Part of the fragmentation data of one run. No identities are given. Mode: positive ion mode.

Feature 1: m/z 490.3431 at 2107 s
peakList <- data.frame(mz = c(378.189, 378.297, 377.188, 434.253, 238.986, 254.847, 463.842, 193.936, 165.892, 217.778, 196.037),
  I = c(100, 79, 47, 39, 17, 16, 15, 15, 15, 14, 14))

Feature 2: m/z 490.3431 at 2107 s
peakList <- data.frame(mz = c(473.342, 434.309, 472.519, 455.410, 378.319, 433.342, 151.089, 329.251, 432.511, 481.260, 427.446, 444.316, 347.093, 157.149, 474.477, 416.293, 377.436, 471.515, 390.335, 252.269),
  I = c(100, 48, 38, 15, 11, 8, 8, 6, 5, 3, 3, 3, 3, 3, 2, 2, 2, 2, 2, 2))

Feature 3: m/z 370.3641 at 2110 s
peakList <- data.frame(mz = c(335.384, 353.365, 334.347, 323.353, 123.128, 324.370, 109.128, 124.117, 328.261, 316.326, 300.366, 315.275, 139.169, 239.219, 312.382, 243.268, 149.096, 256.971, 180.224, 332.353, 277.323, 191.199),
  I = c(100, 76, 54, 33, 25, 23, 12, 11, 10, 9, 9, 5, 4, 4, 4, 4, 4, 4, 4, 4, 3, 3))

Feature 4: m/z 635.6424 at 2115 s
peakList <- data.frame(mz = c(338.360, 579.346, 298.367, 580.368, 618.486, 617.514, 523.340, 199.142),
  I = c(100, 34, 12, 6, 6, 6, 4, 3))

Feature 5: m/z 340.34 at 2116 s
peakList <- data.frame(mz = c(323.342, 305.355, 304.341, 256.279, 323.967, 227.278, 213.211),
  I = c(100, 47, 6, 4, 3, 2, 2))

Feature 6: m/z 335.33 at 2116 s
peakList <- data.frame(mz = c(335.332, 123.116, 109.101, 125.096, 95.085, 167.142, 137.132, 111.116, 149.132, 97.101, 121.101, 191.178, 151.148, 97.064, 317.320, 107.085, 139.111, 177.163, 135.117, 163.148, 165.163, 125.132, 111.080, 181.159, 195.173, 153.127, 123.080, 209.190, 179.179, 233.226, 193.195, 251.237, 139.148, 207.209, 93.070, 223.206),
  I = c(100, 28, 27, 17, 15, 15, 13, 13, 12, 12, 11, 10, 9, 9, 8, 7, 7, 7, 6, 6, 5, 4, 4, 4, 3, 3, 2, 2, 2, 2, 2, 2, 2, 2, 1, 1))

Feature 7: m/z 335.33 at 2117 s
peakList <- data.frame(mz = c(317.291, 335.331, 191.186, 167.169, 177.220, 123.105, 125.031, 163.210, 95.109, 97.117, 137.144, 209.184, 193.201, 251.241, 83.113, 139.117, 277.330, 179.233, 247.306, 71.097, 291.342, 135.133, 279.175, 121.118, 165.186, 299.142, 181.170, 99.098, 221.276, 275.219, 261.283, 235.284, 289.275, 318.227),
  I = c(100, 57, 41, 37, 21, 17, 16, 10, 9, 9, 9, 8, 8, 8, 7, 7, 7, 7, 7, 5, 5, 5, 5, 5, 4, 4, 4, 3, 3, 3, 3, 3, 3, 2))

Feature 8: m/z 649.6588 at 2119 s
peakList <- data.frame(mz = c(312.346, 338.326, 631.603, 589.600, 632.700, 184.095, 593.350),
  I = c(100, 36, 4, 4, 3, 3, 2))

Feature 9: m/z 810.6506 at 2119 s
peakList <- data.frame(mz = c(207.998, 184.073, 603.533, 625.515, 120.966, 339.286, 227.200, 361.191, 95.085, 417.258, 265.254, 338.338, 110.021, 429.968, 252.088, 698.511, 97.101, 307.841, 215.843, 451.551, 144.912, 722.228, 207.224, 343.656, 638.454, 542.550),
  I = c(100, 80, 34, 30, 13, 6, 6, 5, 4, 4, 4, 4, 3, 3, 3, 3, 3, 3, 3, 2, 2, 2, 2, 2, 2, 2))

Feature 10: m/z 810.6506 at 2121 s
peakList <- data.frame(mz = c(473.281, 625.532, 417.255, 338.385, 793.551, 208.020, 723.453, 792.496, 361.165, 603.638),
  I = c(100, 18, 13, 8, 5, 4, 3, 3, 2, 2))

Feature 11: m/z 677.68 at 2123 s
peakList <- data.frame(mz = c(339.335, 338.345, 340.319, 659.497, 660.532, 322.313, 619.458, 661.460, 323.223, 617.509, 304.376),
  I = c(100, 55, 51, 7, 5, 5, 4, 3, 2, 2, 2))

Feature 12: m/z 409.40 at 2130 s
peakList <- data.frame(mz = c(391.376, 373.415, 123.104, 109.138, 193.195, 165.196, 125.127, 111.100, 353.329, 267.211, 95.105, 137.138, 139.143, 392.439, 97.125, 365.397, 191.237, 153.194, 149.190, 239.260, 351.335, 317.314, 293.345, 307.346, 247.273, 347.343, 281.286),
  I = c(100, 18, 13, 11, 10, 9, 9, 7, 7, 7, 7, 7, 5, 5, 5, 4, 4, 3, 3, 3, 3, 3, 2, 2, 2, 2, 2))

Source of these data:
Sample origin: Homo sapiens
MS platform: LTQ Orbitrap Velos
Sample: time: 12 h; method: lipidomics, positive mode, HSS T3 column, LTQ Orbitrap Velos; extract: MPLEx chloroform phase (lipids); material: primary human microvascular endothelial cells; treatment: icMERS-CoV infection
Project: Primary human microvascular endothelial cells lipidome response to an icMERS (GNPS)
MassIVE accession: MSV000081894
